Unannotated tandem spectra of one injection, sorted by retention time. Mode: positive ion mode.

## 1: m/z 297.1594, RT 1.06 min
strong [above 10% of base peak]: [136.0617	297.1595]
weak [below 10%]: [145.0316	163.0422	164.0930	165.0963]

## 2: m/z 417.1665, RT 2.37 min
strong [above 10% of base peak]: [132.0112	182.0809	201.1234	209.0958	374.1247	375.1284	398.1821	399.1785	400.1401	417.1666]
weak [below 10%]: [120.0807	129.1021	134.0070	143.1178	199.1076	200.0914	207.0801	219.1336	250.1435	277.1626	350.2071	401.1445]

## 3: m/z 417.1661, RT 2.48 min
strong [above 10% of base peak]: [122.0270	260.1645	278.1753	374.1247	375.1281	400.1404	417.1668]
weak [below 10%]: [116.0705	127.0575	132.0114	183.1170	184.0968	210.1488	216.1055	243.1380	252.1592	274.1185	362.1251	381.1847	398.1826	399.1984	401.1435]

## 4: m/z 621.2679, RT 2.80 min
strong [above 10% of base peak]: [184.0966	201.1231	316.0733	375.1467	621.2682]
weak [below 10%]: [136.0756	145.0606	176.0704	181.0049	219.1338	275.1022	334.0836	344.0681	376.1501	403.1416	427.1411	445.1525	490.1370	544.1835	549.2107	550.2318	562.1940]

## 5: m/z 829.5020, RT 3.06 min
strong [above 10% of base peak]: [129.1021	201.1233	228.1707	229.1182	243.1339	272.1243	343.1974	357.2126	358.1607	385.2079	428.2866	456.2814	471.2449	486.2555	514.2505	567.3137	585.3243	599.3400	670.4131	698.4079	699.4106	829.5028]

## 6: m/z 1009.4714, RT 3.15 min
strong [above 10% of base peak]: [185.0920	238.1186	256.1287	277.1181	314.1348	341.2180	351.2023	369.2129	479.2136	847.4193]
weak [below 10%]: [141.1021	167.0813	217.0816	280.1650	295.1284	296.1237	298.1762	323.2072	382.1605	461.2028	480.2153	664.3295]

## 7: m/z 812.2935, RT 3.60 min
strong [above 10% of base peak]: [116.0163	126.0548	162.0760	182.0632	198.0759	259.1325	273.1078	276.1596	294.1699	305.0797	308.1313	328.1573	443.1672	471.1616]
weak [below 10%]: [217.1221	227.0483	258.1492	277.1431	295.1734	310.1464	339.0675	347.0732]

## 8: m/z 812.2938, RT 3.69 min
strong [above 10% of base peak]: [116.0165	126.0549	162.0761	182.0634	198.0760	258.1485	259.1330	273.1082	276.1595	294.1699	295.1732	305.0800	328.1576	347.0730	443.1667	471.1617]
weak [below 10%]: [180.0653	217.1222	232.0636	277.1434	310.1462	339.0673]

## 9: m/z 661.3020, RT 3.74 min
strong [above 10% of base peak]: [332.1165	349.0705	350.1380	367.0814	373.1435	385.0919	487.1765	505.1856]
weak [below 10%]: [159.0917	212.0221	230.0335	253.0494	272.0687	333.1203	334.1620	351.1404	368.0845	386.0947	488.1570	506.1867	625.2783	626.2796]

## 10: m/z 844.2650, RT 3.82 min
strong [above 10% of base peak]: [126.0549	162.0761	175.9833	198.0760	258.1486	259.1321	264.0360	276.1591	277.1431	294.1700	295.1728	379.0455	475.1392	503.1335]
weak [below 10%]: [105.9779	162.0217	241.1220	273.1083	305.0796	340.1034	457.1275	533.1642]

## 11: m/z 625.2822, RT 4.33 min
strong [above 10% of base peak]: [210.0437	288.1272	332.1156	350.1273	373.1433	417.2608	443.2398	446.1932	447.1964	625.2793]
weak [below 10%]: [228.0539	233.0597	251.0701	306.1371	329.1537	333.1186	351.1310	374.1465	435.2175	459.2118	461.1967	608.3179]

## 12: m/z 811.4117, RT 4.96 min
strong [above 10% of base peak]: [405.2381	406.2413	433.2330	553.2898	645.3492	646.3520	793.4017]
weak [below 10%]: [213.1225	292.1538	434.2368	518.2502	569.2971	581.2837	587.3074	794.4000]

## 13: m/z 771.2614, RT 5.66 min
strong [above 10% of base peak]: [189.0521	231.0627	379.1151	397.1256]
weak [below 10%]: [201.0156	232.0660	380.1183	398.1290]

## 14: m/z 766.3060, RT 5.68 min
strong [above 10% of base peak]: [179.0338	197.0443	209.0807]
weak [below 10%]: [167.0703	180.0372	191.0701	210.0840	307.0964	339.1227]

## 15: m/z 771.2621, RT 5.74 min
strong [above 10% of base peak]: [189.0521	231.0627	379.1151	397.1256]
weak [below 10%]: [201.0157	232.0660	380.1190	398.1292]

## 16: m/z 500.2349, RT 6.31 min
strong [above 10% of base peak]: [167.9796	439.1830	440.1868	500.2358]
weak [below 10%]: [101.0595	106.0238	109.0648	123.0415	123.0803	124.9374	137.0572	155.0106	181.0836	185.9900	197.0784	198.9743	242.0166	260.0271	457.1931]

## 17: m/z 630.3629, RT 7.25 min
strong [above 10% of base peak]: [188.0916	327.2892	328.2926	528.3081	546.3182]
weak [below 10%]: [110.0600	115.0754	122.0603	123.0417	123.0803	134.0600	137.0572	140.0706	152.0706	170.0809	197.0787	206.1024	220.0370	529.3116	547.3205]

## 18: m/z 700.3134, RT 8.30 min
strong [above 10% of base peak]: [659.2871	660.2903	700.3137]

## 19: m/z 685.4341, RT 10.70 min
strong [above 10% of base peak]: [123.0416	685.4352]
weak [below 10%]: [137.0574	139.9264	163.0717	164.0085	181.0829	193.0829	195.0990	197.0786	209.0781	237.1095	253.1048	267.1205	281.1349	323.1467	351.1798	415.6639	541.9116	610.9778	630.5756	650.1493]

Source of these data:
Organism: Streptomyces sp.
Instrument: Q Exactive
Preparation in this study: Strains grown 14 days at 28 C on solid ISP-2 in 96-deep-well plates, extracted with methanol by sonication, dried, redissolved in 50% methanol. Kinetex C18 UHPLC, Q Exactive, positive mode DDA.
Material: culture extract
Method: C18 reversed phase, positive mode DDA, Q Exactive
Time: 14 days
Extract: methanol
Medium: ISP-2 agar
Title: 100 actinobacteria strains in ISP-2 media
